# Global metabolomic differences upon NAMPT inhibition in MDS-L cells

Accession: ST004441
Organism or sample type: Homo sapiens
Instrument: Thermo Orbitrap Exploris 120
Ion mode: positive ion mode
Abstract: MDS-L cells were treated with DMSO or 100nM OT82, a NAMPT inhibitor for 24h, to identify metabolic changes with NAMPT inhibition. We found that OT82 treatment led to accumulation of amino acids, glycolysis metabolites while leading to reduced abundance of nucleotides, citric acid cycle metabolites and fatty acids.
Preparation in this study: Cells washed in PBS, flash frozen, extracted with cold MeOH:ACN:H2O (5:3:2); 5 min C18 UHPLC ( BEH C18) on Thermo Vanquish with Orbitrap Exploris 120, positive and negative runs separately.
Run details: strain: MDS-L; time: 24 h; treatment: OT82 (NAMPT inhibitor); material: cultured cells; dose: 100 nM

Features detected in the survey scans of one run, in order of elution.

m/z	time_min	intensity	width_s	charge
91.506	0.02	2.2e5	1	-
219.473	0.02	3.0e4	3	-
118.086	0.03	2.9e5	7	-
74.096	0.03	2.8e5	8	-
112.520	0.03	7.5e4	2	-
119.029	0.04	9.8e4	2	-
153.993	0.04	2.7e4	1	-
282.910	0.04	1.9e5	6	1
109.522	0.04	1.3e5	6	-
118.029	0.04	4.7e4	5	-
299.913	0.04	2.5e4	2	-
161.970	0.05	1.7e5	2	-
181.988	0.05	1.6e5	5	-
110.519	0.05	9.1e4	6	-
133.975	0.05	8.0e4	2	-
179.493	0.05	7.3e4	6	-
286.892	0.05	5.3e4	5	-
96.010	0.05	4.3e4	6	-
221.985	0.05	3.6e4	5	-
89.008	0.05	3.9e5	8	-
195.993	0.05	3.7e5	7	-
142.962	0.05	2.1e5	5	-
140.962	0.05	2.0e5	6	-
119.029	0.05	1.5e5	4	-
86.006	0.05	1.4e5	3	-
259.894	0.05	1.3e5	6	-
117.530	0.05	9.5e4	5	-
78.500	0.05	6.8e4	4	-
127.972	0.05	6.3e4	5	-
239.995	0.05	4.3e4	5	-
138.995	0.05	4.2e4	5	-
289.889	0.05	4.2e4	5	-
308.898	0.05	3.1e4	3	-
197.001	0.05	3.0e4	8	-
249.593	0.05	2.7e4	6	-
271.894	0.05	2.7e4	5	-
354.932	0.05	2.6e4	4	-
180.990	0.06	4.3e5	5	1
183.988	0.06	3.9e5	5	1
107.020	0.06	2.5e5	5	-
276.897	0.06	1.7e5	7	-
112.967	0.06	1.6e5	8	-
183.986	0.06	1.6e5	4	1
101.012	0.06	1.2e5	2	-
160.972	0.06	1.1e5	4	-
77.001	0.06	1.0e5	5	-
160.970	0.06	9.0e4	4	-
107.518	0.06	9.0e4	5	-
158.972	0.06	8.1e4	6	-
170.488	0.06	7.9e4	7	-
235.960	0.06	7.5e4	5	-
111.530	0.06	7.2e4	6	-
193.989	0.06	6.5e4	3	-
94.012	0.06	4.7e4	7	-
155.967	0.06	4.2e4	4	-
108.015	0.06	4.1e4	4	-
133.927	0.06	3.8e4	8	-
142.956	0.06	3.7e4	5	-
178.975	0.06	3.7e4	4	-
359.819	0.06	3.5e4	2	-
107.522	0.06	2.9e4	5	-
156.102	0.06	2.8e4	16	-
167.999	0.06	4.0e5	5	-
90.007	0.06	3.9e5	4	-
105.520	0.06	3.2e5	2	-
305.899	0.06	2.2e5	4	-
157.974	0.06	2.2e5	5	-
174.953	0.06	1.5e5	8	-
129.979	0.06	1.1e5	5	-
149.988	0.06	1.1e5	2	-
72.937	0.06	6.0e4	4	-
177.980	0.06	5.8e4	4	-
87.505	0.06	5.2e4	4	-
295.871	0.06	5.2e4	3	-
277.905	0.06	3.3e4	2	-
248.901	0.06	3.3e4	6	-
351.437	0.06	3.3e4	6	-
114.961	0.06	3.2e4	4	-
106.022	0.06	3.1e4	3	-
122.964	0.06	3.0e4	5	-
144.982	0.07	3.9e5	5	-
90.005	0.07	2.0e5	4	-
114.964	0.07	1.4e5	5	1
86.506	0.07	1.0e5	4	-
264.873	0.07	9.5e4	3	-
285.894	0.07	9.2e4	3	-
125.536	0.07	5.6e4	5	-
127.979	0.07	4.9e4	4	-
299.079	0.07	4.9e4	2	-
168.999	0.07	4.8e4	5	-
67.996	0.07	4.7e4	8	-
357.952	0.07	4.3e4	7	-
118.942	0.07	4.1e4	5	-
125.530	0.07	3.9e4	7	-
255.939	0.07	2.7e4	2	-
252.937	0.07	2.6e4	4	-
200.972	0.07	4.9e5	23	-
139.963	0.07	4.7e5	5	-
172.956	0.07	4.4e5	9	-
99.011	0.07	4.1e5	3	-
111.969	0.07	4.1e5	5	-
200.000	0.07	2.1e5	6	-
138.480	0.07	2.0e5	6	-
146.980	0.07	1.8e5	5	-
105.016	0.07	1.6e5	6	-
152.995	0.07	1.4e5	5	-
328.915	0.07	1.4e5	4	-
188.000	0.07	1.1e5	6	-
318.887	0.07	8.1e4	4	-
91.009	0.07	7.0e4	2	-
163.984	0.07	6.8e4	3	-
119.536	0.07	6.2e4	4	-
125.964	0.07	6.1e4	8	-
201.991	0.07	5.9e4	2	-
246.862	0.07	4.8e4	4	-
196.994	0.07	4.7e4	4	-
247.943	0.07	4.5e4	5	-
109.524	0.07	4.4e4	5	-
151.937	0.07	4.2e4	5	-
137.964	0.07	3.8e4	5	-
290.913	0.07	3.7e4	6	-
282.883	0.07	3.4e4	4	-
153.993	0.07	3.3e4	2	-
249.939	0.07	3.2e4	5	-
318.792	0.07	3.2e4	3	-
303.904	0.07	3.1e4	2	-
243.159	0.07	3.0e4	4	-
179.991	0.07	3.0e4	9	-
96.011	0.07	2.9e4	3	-
130.978	0.07	2.8e4	4	-
251.929	0.07	2.7e4	5	-
303.921	0.07	2.7e4	2	-
198.978	0.07	2.6e4	9	-
109.023	0.08	4.5e5	5	-
98.016	0.08	1.4e5	4	-
456.168	0.08	9.9e4	5	-
200.996	0.08	8.3e4	5	-
101.020	0.08	7.8e4	3	-
290.887	0.08	7.4e4	4	-
277.860	0.08	5.2e4	4	-
105.516	0.08	4.3e4	3	-
224.465	0.08	3.8e4	3	-
102.011	0.08	3.7e4	4	-
213.946	0.08	3.6e4	4	-
221.994	0.08	3.5e4	7	-
96.515	0.08	3.2e4	8	-
66.491	0.08	3.1e4	4	-
140.981	0.08	2.7e4	3	-
116.524	0.08	1.4e5	4	-
193.930	0.08	1.2e5	7	-
155.991	0.08	6.8e4	4	-
173.985	0.08	6.1e4	4	-
318.908	0.08	3.9e4	4	-
129.066	0.08	3.6e4	5	-
226.975	0.08	3.5e4	5	-
187.959	0.08	3.1e4	2	-
170.961	0.08	3.0e4	7	-
123.964	0.08	2.9e4	5	-
336.803	0.08	2.9e4	3	-
417.212	0.08	2.8e4	2	-
224.063	0.08	2.6e4	19	-
156.991	0.08	2.1e5	6	-
143.959	0.08	2.0e5	4	-
161.970	0.08	1.8e5	3	-
184.485	0.08	6.9e4	5	-
160.964	0.08	5.3e4	7	-
100.932	0.08	4.9e4	5	-
191.001	0.08	4.8e4	2	-
119.517	0.08	4.2e4	6	-
170.986	0.08	3.3e4	3	-
138.055	0.08	2.9e4	3	-
154.086	0.08	2.7e4	9	-
172.006	0.09	1.1e5	7	-
113.030	0.09	1.1e5	4	-
87.506	0.09	8.4e4	4	-
89.011	0.09	7.1e4	4	-
190.993	0.09	3.4e4	15	-
113.035	0.09	3.2e4	2	-
78.999	0.09	1.2e5	32	-
119.014	0.09	5.9e4	4	-
132.978	0.09	4.4e4	5	-
92.014	0.09	4.4e4	7	-
179.064	0.09	3.0e4	31	-
225.987	0.09	2.9e4	5	-
99.056	0.10	4.1e4	4	-
143.959	0.10	1.6e5	1	-
150.996	0.10	3.4e4	7	-
172.097	0.10	2.6e4	32	-
129.018	0.10	2.6e4	32	-
101.012	0.11	1.3e5	12	-
120.028	0.11	6.6e4	3	-
99.081	0.11	3.6e4	32	-
80.050	0.11	3.4e4	21	-
154.475	0.11	2.9e4	3	-
252.937	0.11	2.7e4	1	-
95.044	0.12	3.8e4	9	-
165.983	0.12	1.2e5	13	-
88.004	0.12	8.2e4	32	-
173.081	0.12	3.3e4	10	-
143.070	0.12	2.7e4	4	-
